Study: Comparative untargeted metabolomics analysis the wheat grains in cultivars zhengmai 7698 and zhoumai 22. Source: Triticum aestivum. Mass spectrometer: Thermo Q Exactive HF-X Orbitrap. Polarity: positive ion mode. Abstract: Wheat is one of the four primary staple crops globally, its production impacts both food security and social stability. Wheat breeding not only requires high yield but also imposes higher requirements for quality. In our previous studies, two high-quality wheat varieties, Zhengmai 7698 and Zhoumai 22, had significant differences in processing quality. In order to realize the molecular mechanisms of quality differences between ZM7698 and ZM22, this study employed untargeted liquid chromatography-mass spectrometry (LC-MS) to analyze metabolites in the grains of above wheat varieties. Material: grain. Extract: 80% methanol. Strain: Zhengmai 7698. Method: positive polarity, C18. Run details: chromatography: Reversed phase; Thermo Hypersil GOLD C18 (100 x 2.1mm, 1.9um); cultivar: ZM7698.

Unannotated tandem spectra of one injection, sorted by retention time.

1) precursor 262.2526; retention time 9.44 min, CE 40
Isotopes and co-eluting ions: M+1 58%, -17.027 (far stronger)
55.0550 ... 11
67.0548 ... 76
69.0706 ... 13
79.0548 ... 17
81.0703 ... 100
91.0547 ... 11
93.0703 ... 22
95.0858 ... 98
105.0702 ... 12
107.0859 ... 15
109.1014 ... 54
119.0857 ... 11
121.1013 ... 15
123.1169 ... 25
133.1012 ... 13
137.1325 ... 12
245.2265 ... 25
262.2530 ... 12

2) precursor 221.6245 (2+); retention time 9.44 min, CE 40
58.0659 ... 45
67.0549 ... 43
69.0706 ... 10
79.0548 ... 9
81.0704 ... 87
83.0861 ... 8
90.9771 ... 45
93.0703 ... 10
95.0859 ... 100
107.0859 ... 9
109.1015 ... 56
121.1013 ... 17
123.1170 ... 27
133.1014 ... 8
135.1166 ... 7
137.1325 ... 11
147.1168 ... 8
203.1795 ... 16

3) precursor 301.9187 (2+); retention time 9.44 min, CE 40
213.3535 ... 100

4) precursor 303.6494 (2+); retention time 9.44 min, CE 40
62.4465 ... 17
213.4301 ... 14
213.4645 ... 21
213.4841 ... 97
213.5051 ... 100
213.5267 ... 31
213.5591 ... 17
213.5854 ... 15
216.0005 ... 22
216.0310 ... 68
300.9574 ... 40

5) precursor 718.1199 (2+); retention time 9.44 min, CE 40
109.1017 ... 4
299.2370 ... 4
300.9602 ... 3
575.5024 ... 10
576.5068 ... 100
577.5109 ... 32

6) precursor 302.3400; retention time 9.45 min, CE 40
300.9647 ... 2
302.1649 ... 1
302.2453 ... 100

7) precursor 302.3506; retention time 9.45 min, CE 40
302.1625 ... 1
302.1803 ... 1
302.2448 ... 100
302.3268 ... 1

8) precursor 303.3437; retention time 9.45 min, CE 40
216.0131 ... 85
216.0508 ... 100
300.9778 ... 38

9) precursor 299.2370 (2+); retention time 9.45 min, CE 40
55.0550 ... 5
56.9656 ... 4
69.0705 ... 3
140.5828 ... 3
159.6088 ... 58
160.1107 ... 10
168.6142 ... 64
169.1159 ... 10
175.6221 ... 10
177.6196 ... 5
180.1221 ... 3
238.1116 ... 2
240.1272 ... 3
299.2366 ... 100

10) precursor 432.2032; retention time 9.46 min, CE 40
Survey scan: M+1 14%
90.9771 ... 7
226.9520 ... 4
227.9555 ... 4
293.2366 ... 4
299.2363 ... 5
302.2454 ... 100
303.2489 ... 7

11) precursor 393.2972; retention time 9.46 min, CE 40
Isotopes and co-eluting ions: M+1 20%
56.9655 ... 11
71.9524 ... 2
97.9678 ... 2
98.9756 ... 2
110.9753 ... 3
128.9859 ... 2
214.0026 ... 2
214.0285 ... 8
300.9665 ... 3
319.1943 ... 54
320.1981 ... 7
337.2049 ... 42
338.2086 ... 5
351.2203 ... 5
360.2211 ... 2
393.2973 ... 100

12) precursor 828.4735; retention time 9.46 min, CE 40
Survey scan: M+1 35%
68.9664 ... 7
86.0969 ... 17
124.9375 ... 46
124.9992 ... 7
142.9482 ... 24
167.9796 ... 45
184.0742 ... 24
257.2520 ... 9
300.9500 ... 26
301.0024 ... 12
301.2148 ... 11
454.7879 ... 9
461.2024 ... 35
500.2846 ... 9
741.4360 ... 19
760.4857 ... 100

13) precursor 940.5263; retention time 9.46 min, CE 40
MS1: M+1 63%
66.9735 ... 7
84.0384 ... 8
86.0968 ... 15
123.9463 ... 6
146.9817 ... 22
199.1351 ... 7
202.0626 ... 8
214.0102 ... 100
214.0353 ... 17
300.9481 ... 21
344.9584 ... 8
556.3587 ... 8
621.4783 ... 13
745.4739 ... 13
776.1454 ... 7
804.5526 ... 45

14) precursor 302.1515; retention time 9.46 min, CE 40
217.5680 ... 100

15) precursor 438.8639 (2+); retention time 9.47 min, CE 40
159.6089 ... 15
168.6142 ... 17
175.6218 ... 3
213.8713 ... 4
299.2369 ... 30
299.7388 ... 10
319.1942 ... 100
337.2048 ... 64
351.2205 ... 7
393.2310 ... 43

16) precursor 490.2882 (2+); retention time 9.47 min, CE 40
81.0704 ... 7
85.0291 ... 6
95.0859 ... 7
97.0288 ... 6
98.9758 ... 8
110.9757 ... 6
158.9965 ... 6
170.9967 ... 6
214.5153 ... 10
219.0519 ... 4
319.1943 ... 39
320.1982 ... 6
337.2049 ... 27
337.2723 ... 6
350.1667 ... 56
350.6684 ... 15
433.2327 ... 7
490.2863 ... 100

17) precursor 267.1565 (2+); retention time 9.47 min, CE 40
55.0550 ... 10
57.0707 ... 13
69.0706 ... 20
71.0862 ... 9
81.0704 ... 10
83.0861 ... 19
95.0861 ... 10
97.1016 ... 19
100.0761 ... 6
109.1012 ... 6
111.1167 ... 7
114.0916 ... 8
121.1012 ... 8
135.1169 ... 10
149.1322 ... 6
233.2265 ... 17
251.2369 ... 19
267.1563 ... 100

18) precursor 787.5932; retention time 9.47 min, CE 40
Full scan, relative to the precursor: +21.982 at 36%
60.0815 ... 5
86.0970 ... 25
87.1001 ... 7
124.9999 ... 19
127.0042 ... 4
184.0734 ... 100
185.0770 ... 28
186.0779 ... 21
787.5979 ... 4

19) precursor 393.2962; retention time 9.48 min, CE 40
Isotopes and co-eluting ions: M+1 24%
56.9656 ... 19
71.9525 ... 5
98.9757 ... 4
110.9758 ... 5
300.9614 ... 4
319.1944 ... 100
320.1986 ... 10
337.2049 ... 75
338.2087 ... 8
351.2207 ... 11
393.2974 ... 86

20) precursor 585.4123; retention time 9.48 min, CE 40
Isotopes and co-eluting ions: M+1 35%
65.0429 ... 3
65.0474 ... 2
146.9817 ... 1
203.0528 ... 1
300.9793 ... 1
313.2710 ... 1
408.2529 ... 1
518.3226 ... 1
585.4122 ... 100

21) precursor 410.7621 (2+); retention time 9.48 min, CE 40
67.0549 ... 6
69.0705 ... 11
71.0735 ... 6
81.0704 ... 9
83.0860 ... 29
86.0969 ... 39
97.0652 ... 15
109.0651 ... 13
124.9999 ... 14
163.0155 ... 14
184.0733 ... 6
319.1941 ... 100
320.1978 ... 16
337.2046 ... 66
338.2084 ... 10
351.2201 ... 7
502.3289 ... 70
503.3321 ... 17

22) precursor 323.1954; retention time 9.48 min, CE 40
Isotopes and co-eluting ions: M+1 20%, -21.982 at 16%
216.0730 ... 1
216.0997 ... 1
300.9543 ... 1
323.1956 ... 100

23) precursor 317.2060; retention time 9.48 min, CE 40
56.9655 ... 36
62.9824 ... 5
71.9525 ... 9
72.9603 ... 3
97.9679 ... 8
105.0013 ... 3
110.9756 ... 17
119.0170 ... 3
124.9912 ... 3
128.9860 ... 11
137.0277 ... 3
143.0017 ... 3
171.0332 ... 4
185.0484 ... 3
216.0819 ... 4
227.0952 ... 4
279.1274 ... 3
317.2086 ... 100

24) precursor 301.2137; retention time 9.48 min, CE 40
58.9838 ... 7
72.0642 ... 7
74.0310 ... 8
93.0705 ... 9
113.0083 ... 9
131.0193 ... 24
214.0877 ... 100
214.1138 ... 37
245.0779 ... 13

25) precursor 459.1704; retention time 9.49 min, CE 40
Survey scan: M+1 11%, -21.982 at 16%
57.0706 ... 5
71.0862 ... 3
90.9771 ... 13
146.9817 ... 19
313.2736 ... 8
323.1955 ... 100
324.1986 ... 7
391.1827 ... 5

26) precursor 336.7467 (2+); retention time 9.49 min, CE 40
55.0550 ... 34
57.0342 ... 24
67.0549 ... 72
69.0705 ... 47
81.0704 ... 100
83.0861 ... 31
93.0703 ... 24
95.0859 ... 88
97.1016 ... 19
109.1015 ... 44
121.1013 ... 18
123.1170 ... 24
131.0016 ... 28
149.0121 ... 18
197.1192 ... 30
263.2368 ... 26
319.1937 ... 20
336.7469 ... 24

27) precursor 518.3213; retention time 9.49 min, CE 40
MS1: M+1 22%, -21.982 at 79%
57.0343 ... 7
57.0706 ... 27
67.0549 ... 4
69.0705 ... 5
71.0737 ... 7
71.0862 ... 18
81.0703 ... 8
83.0863 ... 6
85.1018 ... 10
86.0969 ... 48
95.0859 ... 11
104.1073 ... 9
109.1015 ... 6
146.9817 ... 73
214.2497 ... 4
313.2734 ... 33
459.2479 ... 100
518.3196 ... 93

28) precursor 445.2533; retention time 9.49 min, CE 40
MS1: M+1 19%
73.0475 ... 19
90.9771 ... 20
91.0579 ... 14
149.0451 ... 6
167.0553 ... 9
213.8140 ... 4
213.8401 ... 10
225.0425 ... 6
300.9579 ... 4
359.0286 ... 24
360.0282 ... 5
377.2662 ... 100
378.2699 ... 10
429.0880 ... 4

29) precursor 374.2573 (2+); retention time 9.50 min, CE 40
55.0549 ... 4
56.9655 ... 8
67.0549 ... 14
69.0706 ... 6
79.0549 ... 4
81.0704 ... 15
93.0704 ... 4
95.0859 ... 11
109.1014 ... 6
131.0016 ... 20
149.0121 ... 23
197.1194 ... 14
243.1429 ... 6
319.1942 ... 35
320.1979 ... 6
337.2047 ... 22
338.2080 ... 4
374.2574 ... 100

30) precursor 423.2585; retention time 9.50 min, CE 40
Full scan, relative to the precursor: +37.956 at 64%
103.0241 ... 6
131.0192 ... 6
133.0346 ... 40
143.0189 ... 3
151.0452 ... 8
161.0295 ... 100
162.0307 ... 5
179.0409 ... 3
300.9684 ... 6
303.2167 ... 23
321.2274 ... 70
322.2311 ... 6
335.2435 ... 9
339.2381 ... 14
377.2538 ... 19
423.2596 ... 23
